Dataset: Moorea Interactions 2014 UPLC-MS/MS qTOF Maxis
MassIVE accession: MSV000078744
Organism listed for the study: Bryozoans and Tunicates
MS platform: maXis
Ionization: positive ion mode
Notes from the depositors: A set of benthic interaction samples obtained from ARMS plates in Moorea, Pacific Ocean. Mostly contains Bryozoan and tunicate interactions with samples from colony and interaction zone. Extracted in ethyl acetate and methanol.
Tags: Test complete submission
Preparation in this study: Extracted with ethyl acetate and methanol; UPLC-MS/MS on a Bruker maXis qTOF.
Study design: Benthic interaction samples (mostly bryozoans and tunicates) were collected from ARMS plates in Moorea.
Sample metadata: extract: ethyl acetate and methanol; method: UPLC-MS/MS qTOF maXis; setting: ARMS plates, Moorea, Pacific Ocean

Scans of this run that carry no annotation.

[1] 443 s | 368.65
177.71 999
120.91 893
368.84 754
255.89 712
274.52 584
288.51 542
222.69 521
152.81 510
161.72 510
236.74 510
250.65 510
323.81 510
226.24 500
85.53 489
269.35 489
150.77 478
166.77 478
255.42 478
93.04 468
143.94 468
263.78 468
122.93 457
138.87 457
146.81 457
182.74 457
192.77 457
151.76 446
143.05 436
118.90 425
192.66 425
250.60 425
132.82 414
232.75 414
361.21 414
155.93 404
295.73 393

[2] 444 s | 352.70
352.63 999
182.81 637
329.44 615
207.87 581
228.61 571
323.68 560
270.59 549
122.92 538
187.26 505
194.66 505
246.59 505
116.33 483
240.54 483
166.28 472
312.72 472
218.23 461
222.69 461
330.71 461
111.85 450
164.83 450
109.21 439
134.72 439
136.87 439
188.62 439
272.66 428
304.64 428
330.68 428
306.38 395
313.71 384
332.00 384
284.73 373
281.76 351
292.69 351
331.81 351
108.90 340
150.95 340

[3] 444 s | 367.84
367.84 999
274.66 538
193.80 454
126.90 439
325.65 431
177.72 416
134.90 409
113.88 401
147.88 401
98.89 394
170.85 394
118.90 379
282.66 379
120.91 363
159.72 356
316.16 348
45.46 340
117.88 340
276.67 340
256.89 333
274.72 333
307.48 333
155.92 325
308.73 325
185.74 318
204.73 310
136.71 303
211.79 303
175.83 295
223.70 295
258.73 295
341.57 295
214.44 288
255.89 288
263.85 288
264.71 288

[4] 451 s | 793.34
183.78 999
184.78 201
404.65 145
793.35 114
88.88 96
168.77 93
484.50 93
267.20 85
533.41 85
180.23 82
168.43 79
238.76 77
750.31 76
64.50 74
170.80 74
309.67 74
53.89 73
348.78 73
364.61 73
157.42 71
655.52 70
266.87 68
112.01 67
390.75 67
95.08 65
207.68 65
373.62 65
456.57 63
480.54 63
658.26 63
776.99 62
185.78 60
653.53 60
791.32 60
790.38 59
101.48 57

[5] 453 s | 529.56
529.56 999
227.87 631
256.86 431
221.79 381
417.12 375
392.67 337
286.70 325
327.60 319
358.28 300
496.32 300
372.55 293
487.35 293
382.67 287
372.65 281
269.81 275
300.73 275
349.49 275
364.62 275
162.69 269
186.81 269
439.39 269
231.65 262
253.73 262
312.71 256
228.87 250
253.21 250
391.67 250
526.51 250
384.63 244
510.40 244
432.60 237
455.50 237
513.58 231
307.68 219
366.60 219
101.53 212

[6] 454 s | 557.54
557.54 999
255.85 893
498.51 266
451.56 235
256.85 219
339.70 212
506.46 208
240.76 204
292.64 204
424.48 204
502.48 204
555.40 196
372.28 192
256.87 188
277.79 188
303.78 188
553.53 188
164.89 172
184.82 172
226.58 172
484.75 172
469.88 168
478.73 168
515.46 168
59.02 165
372.57 165
553.49 165
554.39 165
554.53 165
60.15 157
170.76 157
279.67 157
310.37 157
366.61 157
103.94 153
329.65 153

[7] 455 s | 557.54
255.85 999
557.54 935
180.33 273
256.85 269
332.13 257
148.29 253
227.87 229
392.67 229
208.31 225
143.51 221
155.76 221
158.71 217
232.27 213
161.82 205
375.63 205
368.61 201
170.84 193
185.38 189
286.74 189
498.50 185
125.90 180
368.75 180
400.65 180
142.85 177
52.89 173
80.87 173
197.67 173
209.11 169
112.41 165
295.83 160
557.83 160
178.79 156
287.71 156
324.69 156
367.74 156
378.50 156

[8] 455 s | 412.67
366.61 999
412.67 799
330.69 699
161.84 619
206.74 579
156.84 569
111.34 539
202.74 539
161.08 530
233.54 519
304.64 500
124.80 489
106.92 480
205.73 480
231.66 480
362.61 480
194.81 470
239.66 470
375.11 460
139.89 450
250.79 450
284.77 450
352.68 450
412.76 450
149.89 440
180.67 430
222.71 430
274.64 420
171.80 410
208.18 410
254.22 410
312.71 410
322.34 400
122.92 390
172.79 390
182.82 390

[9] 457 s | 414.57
412.67 999
366.61 790
367.62 515
282.73 462
312.70 455
243.68 447
359.67 425
177.71 418
238.25 418
138.31 403
195.69 373
244.25 365
150.91 358
337.71 358
356.66 358
414.63 358
198.65 350
107.91 343
55.26 336
342.65 336
216.63 328
164.79 320
183.78 313
294.72 313
313.69 313
414.47 313
130.80 306
345.65 306
362.61 306
56.87 298
218.72 298
330.69 298
340.63 298
155.97 276
260.82 276
111.12 268

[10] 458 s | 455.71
199.88 999
282.81 760
455.71 600
312.71 314
101.93 263
283.81 253
200.88 196
122.60 193
347.64 181
88.36 163
177.72 163
136.71 157
217.86 157
244.76 157
393.31 157
126.14 151
253.50 151
294.73 151
251.56 148
176.72 145
255.85 145
158.74 142
310.77 142
254.81 139
140.85 133
148.89 127
302.66 127
313.69 127
317.76 127
382.60 127
128.87 124
231.30 124
260.38 124
50.84 121
238.68 121
253.77 121

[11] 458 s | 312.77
98.89 999
108.60 680
46.11 582
292.72 582
244.76 571
132.89 538
49.20 516
110.93 516
126.84 516
232.55 516
112.88 505
193.21 494
228.67 494
130.88 461
211.73 461
228.52 450
140.76 439
162.88 439
312.71 428
172.82 417
268.67 417
127.87 406
218.74 384
166.77 373
108.93 351
120.91 329
225.54 318
145.24 154
277.21 132

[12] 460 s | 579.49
579.49 999
165.82 500
328.04 470
404.11 405
138.04 391
138.79 376
553.41 376
228.91 369
316.66 369
336.57 369
330.69 362
176.98 355
236.73 355
248.78 355
210.76 348
150.29 340
209.86 340
575.59 340
131.87 333
372.62 333
131.85 326
196.01 326
96.82 319
142.88 319
300.75 319
343.66 311
536.55 311
575.47 311
183.78 304
319.66 304
218.82 290
250.74 290
256.90 290
259.76 290
504.48 290
359.65 282
